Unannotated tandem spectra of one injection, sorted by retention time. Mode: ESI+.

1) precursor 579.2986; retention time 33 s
Major: 365.1056. Moderate: 276.0782 / 420.1212 / 466.2242 / 577.2709 / 579.3010. Minor: 147.0779 / 242.0952.

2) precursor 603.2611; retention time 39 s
Major: 197.1281 / 243.1341. Moderate: 132.1015 / 198.1328 / 244.1384 / 261.1447. Minor: 86.0980 / 102.0557 / 129.0671 / 225.1252 / 262.1512 / 365.1071.

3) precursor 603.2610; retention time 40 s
Major: 197.1290 / 243.1345. Moderate: 132.1022 / 198.1307 / 244.1373 / 261.1452. Minor: 86.0969 / 199.1780 / 215.1407 / 225.1207 / 245.1448 / 262.1491 / 365.1043.

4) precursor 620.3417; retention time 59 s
Major: 477.9890 / 540.0062 / 558.0162. Moderate: 331.9535 / 351.9579 / 393.9702 / 413.9756 / 415.9730 / 455.9876 / 457.9828 / 475.9932 / 541.0104 / 559.0209. Minor: 267.9387 / 269.9345 / 287.9476 / 289.9427 / 291.9373 / 309.9557 / 329.9581 / 333.9496 / 349.9646 / 353.9551 / 373.9633 / 391.9754 / 395.9665 / 411.9823 / 478.9818.

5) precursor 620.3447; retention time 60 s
Major: 477.9895 / 540.0055 / 558.0165. Moderate: 289.9438 / 331.9528 / 351.9620 / 393.9717 / 413.9771 / 415.9717 / 455.9887 / 475.9931 / 541.0094 / 559.0226. Minor: 269.9352 / 274.9324 / 287.9453 / 290.9274 / 291.9389 / 329.9581 / 333.9514 / 349.9650 / 353.9558 / 373.9629 / 391.9760 / 395.9655 / 416.9627 / 457.9830 / 478.9874.

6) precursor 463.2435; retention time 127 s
Major: 136.0757. Moderate: 84.0458 / 129.1022 / 137.0788 / 146.0914 / 211.1194 / 215.1390 / 238.0402 / 239.1165 / 239.1488 / 240.1327 / 257.1587 / 299.1396 / 317.9923. Minor: 129.0654 / 182.1001.

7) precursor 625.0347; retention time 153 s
Major: 622.0288. Moderate: 540.0055 / 623.0325. Minor: 331.9516 / 393.9720 / 413.9765 / 415.9734 / 455.9889 / 475.9936 / 477.9899 / 541.0093 / 558.0164.

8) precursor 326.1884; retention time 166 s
Major: 129.1024. Moderate: 72.0824 / 84.0811 / 104.0527 / 130.1083 / 183.1483 / 198.1248 / 216.1333 / 259.1284 / 276.1534. Minor: 110.0971 / 228.1749.

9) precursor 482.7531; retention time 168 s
Major: 147.0765 / 244.1295. Moderate: 130.0516 / 136.0755 / 153.1020 / 181.0989 / 198.1137 / 204.0850 / 207.1141 / 227.1027 / 228.1224 / 233.1292 / 237.1251 / 245.1315 / 246.1330 / 255.1346 / 265.1161 / 280.1676 / 285.1496 / 303.1564 / 308.1619 / 377.2197 / 396.2125 / 407.2276 / 408.2256 / 425.2401 / 426.2283 / 461.2629.

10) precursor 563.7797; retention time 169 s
Major: 244.1289. Moderate: 130.0484 / 147.0775 / 181.0969 / 227.1024 / 233.1280 / 245.1314 / 246.1319 / 280.1680 / 377.2207 / 389.2202 / 407.1974 / 407.2253 / 504.2425 / 559.3301. Minor: 70.0665 / 115.0846 / 136.0745 / 153.0979 / 179.1232 / 197.1281 / 207.1107 / 281.1732 / 308.1664 / 439.6702 / 440.7433 / 505.2487 / 540.2823.

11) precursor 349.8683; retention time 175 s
Major: 129.1025. Moderate: 72.0830 / 84.0827 / 104.0542 / 130.1045 / 155.1165 / 161.0756 / 198.1181 / 212.1400 / 216.1362 / 240.1327 / 256.1637 / 297.1914 / 347.1977.

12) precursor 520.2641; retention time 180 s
Major: 129.1016 / 136.0759 / 215.1389 / 240.1348 / 250.1199. Moderate: 119.0497 / 137.0790 / 146.0598 / 146.0918 / 147.0459 / 181.0964 / 191.0814 / 195.1153 / 205.0961 / 216.0647 / 233.0929 / 239.1160 / 239.1499 / 251.1203 / 257.1225 / 257.1601 / 278.1151 / 292.1320 / 337.1221 / 343.2359 / 367.2088 / 368.1960 / 407.1216.

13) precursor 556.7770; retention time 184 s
Major: 120.0815 / 136.0756 / 353.0957 / 443.1256. Moderate: 281.0732 / 283.1450 / 314.0802 / 394.1614 / 397.1278 / 407.1192 / 425.1160 / 426.1169 / 444.1327 / 466.1785 / 520.1868 / 538.2003 / 539.1978.

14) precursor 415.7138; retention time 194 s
Major: 272.1355 / 315.1791 / 375.1794 / 403.1765. Moderate: 70.0677 / 84.0467 / 101.0705 / 104.0523 / 136.0731 / 152.0700 / 183.1272 / 188.0943 / 195.0759 / 200.1018 / 200.1532 / 201.0870 / 213.0904 / 227.1131 / 255.1065 / 273.1330 / 316.1860 / 376.1893 / 386.1594 / 404.1773.

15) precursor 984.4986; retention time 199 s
Major: 984.5001. Moderate: 157.0961 / 185.0908 / 324.1552 / 411.1874 / 437.2391 / 524.2708 / 525.2773 / 638.3163 / 739.3610 / 740.3622 / 800.4104 / 820.4142 / 838.4285 / 839.4307. Minor: 412.1964 / 454.2337 / 496.2754 / 551.2899 / 574.3191 / 639.3123 / 721.3456 / 722.3461 / 801.4171 / 810.4302 / 821.4167 / 897.4647 / 967.4681.

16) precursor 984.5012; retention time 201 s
Major: 984.5000. Moderate: 157.0979 / 185.0905 / 411.1902 / 437.2486 / 461.2373 / 496.2729 / 524.2759 / 638.3124 / 739.3598 / 740.3641 / 800.4142 / 820.4130 / 821.4202 / 838.4305 / 839.4307 / 897.4708. Minor: 246.1449 / 383.1917 / 506.2697 / 525.2696 / 555.2767 / 704.3123 / 722.3429 / 840.4313 / 966.4818 / 967.4481 / 967.4874.

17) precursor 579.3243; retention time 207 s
Major: 244.1295. Moderate: 147.0763 / 227.1042 / 245.1323 / 452.2150. Minor: 70.0670 / 129.1029 / 130.0506 / 148.0788 / 169.1345 / 226.1202 / 228.1069 / 246.1346 / 306.1097 / 306.1462 / 417.1755 / 422.2031 / 435.1895 / 440.2548 / 504.2474 / 521.2717 / 533.2699 / 534.2589 / 537.3068 / 537.7983 / 551.2791 / 552.2809 / 561.3224.

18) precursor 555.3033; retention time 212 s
Major: 136.0759. Moderate: 129.1011 / 132.1004 / 137.0794 / 169.1336 / 181.0949 / 197.1293 / 203.1401 / 239.1514 / 240.1339 / 268.1664 / 292.1349 / 299.1394 / 300.1427 / 327.1388 / 367.2105 / 399.2609 / 527.3520. Minor: 91.0555 / 129.0643 / 146.0943 / 147.0463 / 239.1133 / 241.1320 / 257.1252 / 325.2200 / 350.1832 / 396.2607.

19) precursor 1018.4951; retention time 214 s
Major: 643.3304. Moderate: 284.1216 / 292.1288 / 312.1566 / 322.1397 / 323.1447 / 340.1530 / 397.2080 / 398.2080 / 496.2768 / 497.2803 / 625.3157 / 644.3330 / 718.3368 / 856.4371 / 935.4484 / 964.4638 / 965.4703 / 1000.4803 / 1001.4887 / 1018.4940. Minor: 264.1323 / 294.1432 / 719.3477 / 817.4089 / 934.4474 / 966.4668 / 982.4708.

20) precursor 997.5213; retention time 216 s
Major: 569.2915 / 997.5170. Moderate: 324.1547 / 342.1961 / 411.1912 / 429.2340 / 437.1999 / 437.2407 / 496.2731 / 552.2858 / 570.2971 / 656.3199 / 865.4604 / 866.4807.

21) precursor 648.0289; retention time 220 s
Major: 147.0772 / 244.1301. Moderate: 129.1022 / 130.0502 / 169.1339 / 216.0979 / 226.1199 / 227.1019 / 233.1271 / 243.1453 / 245.1324 / 285.1205 / 303.1273 / 311.1802 / 354.2114 / 390.2174 / 407.2394 / 425.2505 / 426.2429 / 524.3177 / 621.3768. Minor: 70.0676 / 148.0784 / 198.1282 / 408.2340 / 435.1858 / 504.2452 / 551.2845.

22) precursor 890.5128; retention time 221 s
Major: 300.1554 / 452.2172 / 470.2258 / 488.2350 / 569.2933 / 570.2964 / 587.3034 / 658.3403 / 741.3815 / 759.3868. Moderate: 171.1117 / 244.1312 / 282.1066 / 300.1213 / 359.1901 / 399.1920 / 453.2180 / 460.2442 / 471.2267 / 489.2380 / 541.2570 / 551.2806 / 559.2786 / 588.3112 / 640.3293 / 659.3456 / 872.4761 / 873.4741.

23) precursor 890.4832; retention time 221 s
Major: 171.1128 / 300.1566 / 452.2152 / 470.2258 / 488.2370 / 569.2935 / 587.3044 / 658.3412 / 890.4817. Moderate: 143.1173 / 270.1455 / 272.1599 / 300.1183 / 359.1937 / 387.1885 / 399.1877 / 453.2155 / 460.2403 / 471.2269 / 551.2806 / 559.2772 / 570.2959 / 588.3051 / 640.3310 / 659.3447 / 741.3751 / 759.3834 / 872.4724.

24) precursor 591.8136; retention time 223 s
Major: 129.1023 / 136.0759 / 187.1080 / 233.1290 / 261.1236 / 424.1865. Moderate: 70.0662 / 183.1496 / 188.1098 / 200.1398 / 211.1447 / 234.1315 / 262.1262 / 299.1375 / 315.2027 / 327.1329 / 363.2033 / 374.2071 / 398.1747 / 405.2134 / 405.7166 / 425.1901 / 467.2281 / 495.2247 / 496.2249 / 535.2718 / 591.8162. Minor: 184.1536.

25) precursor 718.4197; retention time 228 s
Major: 244.1296. Moderate: 70.0660 / 147.0773 / 169.1340 / 185.1653 / 197.1289 / 213.1597 / 226.1190 / 245.1316 / 310.2125 / 354.2141 / 407.2398 / 425.2523 / 504.2454 / 505.2479 / 514.2834 / 514.7836 / 524.3205 / 525.3256 / 612.3431 / 612.8445 / 621.3682. Minor: 130.0511 / 198.1263 / 227.1007 / 355.2173 / 426.2538 / 515.2847.

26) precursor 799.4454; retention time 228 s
Major: 216.1224 / 244.1307. Moderate: 169.1351 / 212.1270 / 226.1195 / 234.1339 / 245.1310 / 263.1757 / 265.1971 / 291.1722 / 293.1859 / 311.1945 / 321.1826 / 329.2158 / 339.1924 / 354.2163 / 425.2559 / 504.2460 / 505.2511 / 524.3203 / 612.8450 / 621.3691 / 720.4427 / 721.4427 / 757.9337 / 772.4212 / 772.9232 / 790.9410.

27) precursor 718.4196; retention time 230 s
Major: 169.1328 / 244.1297. Moderate: 147.0781 / 170.1342 / 185.1661 / 197.1269 / 198.1328 / 213.1602 / 226.1167 / 227.1055 / 245.1320 / 261.1227 / 311.2070 / 354.2171 / 356.1895 / 407.1942 / 425.2552 / 455.2650 / 504.2409 / 514.2861 / 514.7804 / 524.3208 / 525.3235 / 612.3465 / 612.8472 / 613.3533 / 621.3696 / 685.3567.

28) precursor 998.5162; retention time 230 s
Major: 355.1616 / 454.2333 / 525.2654 / 624.3328 / 737.4152 / 828.4106 / 829.4140 / 998.5179. Moderate: 226.1194 / 262.1054 / 356.1594 / 372.1908 / 426.2364 / 455.2325 / 567.3137 / 568.3120 / 596.3343 / 625.3375 / 638.3568 / 681.3656 / 682.3499 / 709.4250 / 738.4119 / 739.4241 / 830.4120 / 851.4614 / 981.4915 / 982.5110.

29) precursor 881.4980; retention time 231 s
Major: 244.1294 / 426.2352 / 539.3188 / 881.4980. Moderate: 129.1019 / 147.0760 / 226.1182 / 245.1324 / 327.1676 / 354.2155 / 398.2396 / 407.1931 / 408.2251 / 425.2545 / 427.2392 / 440.2501 / 504.2443 / 505.2461 / 511.3245 / 524.3179 / 540.3209 / 720.4398 / 735.4356 / 736.4426. Minor: 261.1240 / 512.3240 / 525.3168 / 784.4361.

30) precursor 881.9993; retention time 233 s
Major: 244.1292 / 539.3137 / 881.9991. Moderate: 129.1015 / 147.0762 / 226.1179 / 245.1313 / 309.1621 / 327.1682 / 354.2140 / 398.2384 / 407.1942 / 408.2032 / 425.2485 / 426.2370 / 427.2337 / 440.2491 / 504.2480 / 505.2473 / 511.3244 / 524.3118 / 540.3177 / 622.3585 / 720.4394 / 735.4385 / 785.4431. Minor: 516.2866 / 860.0131.

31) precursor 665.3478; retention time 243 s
Major: 120.0812 / 129.1022 / 187.1085 / 233.1283 / 233.1653 / 261.1229 / 424.1866. Moderate: 121.0852 / 136.0752 / 200.1431 / 234.1319 / 234.1678 / 261.1609 / 262.1254 / 263.1456 / 315.2036 / 327.1362 / 363.2032 / 405.2129 / 405.7109 / 425.1901 / 486.7469 / 495.2215 / 496.2234 / 535.2742 / 535.7698 / 549.3074 / 623.3189.

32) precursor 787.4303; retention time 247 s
Major: 243.1089 / 261.1239 / 390.1778 / 787.4348. Moderate: 120.0823 / 129.1022 / 132.0762 / 187.1082 / 217.1340 / 226.0828 / 226.1205 / 233.1287 / 244.1141 / 245.1286 / 315.2030 / 363.2037 / 373.1498 / 391.1813 / 424.1879 / 425.1929 / 495.2252 / 503.2629 / 543.3178 / 623.3225 / 640.3699 / 641.3679 / 656.3405 / 755.3445.

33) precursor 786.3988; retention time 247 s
Major: 120.0814 / 217.1324 / 243.1088 / 245.1279 / 261.1223 / 390.1776 / 640.3669. Moderate: 129.1014 / 132.0763 / 136.0761 / 187.1075 / 209.0551 / 226.0853 / 233.1295 / 244.1255 / 313.1538 / 373.1528 / 391.1845 / 424.1873 / 470.2384 / 495.2229 / 503.2624 / 543.3130 / 544.3154 / 623.3232 / 641.3708 / 656.3397 / 755.3362.

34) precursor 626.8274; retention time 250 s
Major: 216.1223 / 227.1019 / 623.0340 / 624.0349. Moderate: 136.0776 / 170.0808 / 204.1367 / 217.1318 / 221.1271 / 223.1434 / 234.1333 / 245.1298 / 249.1233 / 269.1499 / 279.1345 / 297.1450 / 326.1697 / 351.2053 / 450.2678 / 460.7466 / 541.0133 / 542.0144 / 570.2944 / 584.8126 / 585.3045 / 585.8129 / 622.0389 / 625.0335.

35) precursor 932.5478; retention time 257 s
Major: 339.2032 / 714.4201 / 932.5488. Moderate: 183.1504 / 211.1438 / 292.1298 / 324.2311 / 340.2069 / 391.1996 / 452.2874 / 453.2874 / 502.2688 / 587.3582 / 601.3387 / 602.3381 / 615.3514 / 616.3574 / 686.4299 / 715.4246 / 827.5068 / 828.5074. Minor: 86.0974 / 242.1505 / 263.1372 / 503.2674 / 504.2834 / 609.3240 / 819.4595.

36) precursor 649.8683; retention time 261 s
Major: 136.0759 / 183.1500 / 339.2038. Moderate: 84.0460 / 101.0708 / 137.0777 / 205.1002 / 211.1451 / 231.1716 / 235.1448 / 255.1363 / 263.1382 / 264.1344 / 273.1254 / 314.6749 / 323.6747 / 382.1747 / 400.1869 / 411.2323 / 415.2386 / 435.2471 / 435.7477 / 444.2487 / 483.2627 / 502.2710 / 513.2669 / 516.7775 / 531.2820.

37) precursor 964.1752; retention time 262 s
Major: 129.1028 / 136.0761 / 187.1093 / 233.1299 / 261.1245 / 299.1395 / 315.2040 / 327.1362 / 357.1557 / 424.1888 / 455.1954 / 495.2240 / 535.2770 / 583.2548 / 623.3201 / 755.3428 / 780.9164 / 781.4155 / 781.9164 / 809.4238 / 810.4260 / 854.4510 / 854.9481 / 883.4373 / 911.4901. Moderate: 243.1081 / 546.3003 / 624.3256.

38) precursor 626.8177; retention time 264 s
Major: 623.0319 / 624.0352. Moderate: 120.0813 / 279.1701 / 541.0087 / 542.0090. Minor: 86.0972 / 172.1134 / 233.1299 / 309.9604 / 339.2046 / 478.9897 / 560.0273 / 565.2318 / 625.0364.

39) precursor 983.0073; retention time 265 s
Major: 120.0819 / 129.1020 / 136.0761 / 187.1082 / 229.0939 / 233.1292 / 261.1242 / 268.1674 / 315.2040 / 357.1534 / 405.2158 / 424.1887 / 495.2267 / 535.2706 / 535.7757 / 623.3209 / 755.3437 / 809.4195 / 810.4285 / 866.7795 / 867.1152 / 867.4496 / 883.4380 / 916.4683. Moderate: 243.1110 / 591.8142 / 624.3214 / 916.1317.

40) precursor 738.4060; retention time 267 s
Major: 86.0986 / 183.1500 / 211.1449 / 231.1719 / 263.1393 / 395.2087 / 410.2132 / 410.7137 / 443.7352 / 458.7409 / 459.2398 / 500.2783 / 500.7789 / 515.2812 / 515.7836 / 615.3586 / 615.8627 / 616.3620 / 630.3629 / 630.8647 / 631.3653. Moderate: 217.1351 / 233.0936 / 395.7086 / 441.3092 / 444.2338 / 557.3209 / 571.8220.

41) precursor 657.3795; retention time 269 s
Major: 86.0976 / 183.1502 / 211.1450 / 231.1709 / 381.2090 / 395.2053 / 395.7092 / 396.2133 / 405.2221 / 410.2130 / 410.7147 / 419.2190 / 419.7194 / 441.3096 / 443.7332 / 444.2372 / 458.7417 / 467.7445 / 500.2746 / 500.7794 / 515.2832 / 524.2881 / 524.7885 / 615.3578 / 615.8596 / 630.8652. Moderate: 459.2411 / 515.7842.

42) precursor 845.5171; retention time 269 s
Major: 339.2040 / 452.2922 / 845.5152. Moderate: 183.1504 / 184.1535 / 211.1446 / 264.1362 / 292.1295 / 324.2325 / 340.2057 / 341.2576 / 391.2001 / 405.2151 / 453.2916 / 502.2673 / 504.2827 / 522.2924 / 587.3601 / 601.3371 / 615.3537 / 616.3558 / 714.4216 / 715.4249 / 732.4319. Minor: 231.1693 / 588.3583 / 686.4250 / 733.4370.

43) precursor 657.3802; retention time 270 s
Major: 86.0979 / 183.1499 / 211.1454 / 231.1715 / 381.2109 / 395.2082 / 395.7105 / 396.2149 / 405.2260 / 410.2138 / 419.2191 / 419.7209 / 443.7355 / 458.7395 / 467.7451 / 500.2773 / 500.7778 / 515.2814 / 515.7833 / 524.2874. Moderate: 404.7316 / 410.7151 / 441.3105 / 444.2380 / 459.2411 / 524.7880 / 630.3643 / 630.8651.

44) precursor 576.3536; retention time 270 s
Major: 231.1715 / 342.2057 / 390.7324 / 404.7292 / 405.2302. Moderate: 70.0671 / 86.0978 / 127.0872 / 155.0821 / 183.1501 / 211.1458 / 254.1554 / 313.6946 / 317.1969 / 331.1948 / 342.7058 / 356.2021 / 356.7059 / 391.2331 / 391.7343 / 405.7317 / 410.2530 / 447.2742 / 447.7746 / 461.2729 / 461.7732 / 467.2747 / 564.3302.

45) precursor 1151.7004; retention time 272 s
Major: 1151.7013. Minor: 187.1089 / 244.1280 / 245.1354 / 410.2586 / 467.2716 / 682.3983 / 885.4276 / 1052.6337 / 1053.6384 / 1095.5764 / 1135.6721 / 1149.6129.

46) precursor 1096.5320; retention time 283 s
Major: 339.2053 / 355.0980 / 410.2428 / 557.3123 / 565.2381 / 688.4077 / 689.4113 / 764.3336 / 1042.4980. Moderate: 183.1517 / 327.1026 / 337.0880 / 340.2088 / 411.2450 / 478.2698 / 535.2257 / 663.2866 / 693.2980 / 694.3000 / 734.3240 / 746.3229 / 765.3376 / 911.4041 / 1012.4917 / 1024.4852 / 1043.5048 / 1078.5201 / 1079.5266.

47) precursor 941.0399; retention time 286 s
Major: 231.1729 / 308.1273 / 331.0958 / 336.1223 / 338.1382 / 348.1228 / 366.1332 / 384.1438 / 441.3112 / 730.9592 / 898.5184 / 899.0184 / 913.5235 / 914.0244 / 914.5247 / 931.5331 / 932.0338 / 932.5358 / 941.0399. Moderate: 169.1351 / 211.1464 / 356.1488 / 545.2302 / 731.4615 / 899.5210 / 915.0250 / 922.5289 / 923.0258.

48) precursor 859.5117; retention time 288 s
Major: 169.1353 / 197.1304 / 230.1159 / 240.1002 / 258.1114 / 437.2094 / 441.3117 / 615.8781 / 730.9594 / 731.4615 / 850.5071 / 851.0078 / 851.5084 / 859.5118. Moderate: 183.1514 / 211.1463 / 212.1053 / 231.1730 / 310.2162 / 338.1385 / 355.1653 / 409.2132 / 454.2346 / 559.3356 / 567.3196 / 616.3784 / 731.9625 / 801.4733.

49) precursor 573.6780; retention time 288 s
Major: 86.0979 / 169.1356 / 197.1310 / 212.1047 / 230.1158 / 231.1736 / 240.0996 / 258.1106. Moderate: 70.0671 / 129.0676 / 155.0839 / 167.0824 / 183.1509 / 195.0782 / 213.0886 / 241.0859 / 310.2149 / 337.1551 / 338.1394 / 355.1626 / 409.2131 / 437.2083 / 454.2367 / 467.2805 / 496.8110 / 510.8080 / 511.3115 / 559.3356.

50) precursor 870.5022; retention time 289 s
Major: 870.5026. Moderate: 741.9470. Minor: 86.0981 / 101.0696 / 120.0829 / 169.1351 / 197.1291 / 213.0901 / 230.1165 / 244.1298 / 258.1112 / 341.1897 / 355.1616 / 583.3280 / 636.8569 / 742.4471 / 742.9487 / 755.4197 / 797.9673 / 798.4657 / 811.9604 / 820.9697 / 821.4717 / 821.9781 / 861.4977 / 861.9927 / 862.4922 / 862.9884.

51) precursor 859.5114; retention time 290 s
Major: 169.1354 / 197.1310 / 211.1465 / 212.1043 / 230.1155 / 231.1731 / 240.1002 / 258.1110 / 310.2159 / 338.1385 / 437.2086 / 441.3111 / 559.3364 / 567.3199 / 615.8774 / 616.3779 / 730.9605 / 731.4609 / 850.5070 / 851.0064 / 851.5093 / 859.5112. Moderate: 183.1518 / 355.1656 / 409.2126 / 454.2339 / 510.8082 / 731.9615.

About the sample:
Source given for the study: food metagenome
Mass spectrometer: maXis
Preparation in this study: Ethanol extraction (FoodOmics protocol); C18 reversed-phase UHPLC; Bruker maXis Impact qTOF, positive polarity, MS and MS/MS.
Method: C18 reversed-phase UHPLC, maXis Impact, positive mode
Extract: ethanol
Material: yogurt
Title: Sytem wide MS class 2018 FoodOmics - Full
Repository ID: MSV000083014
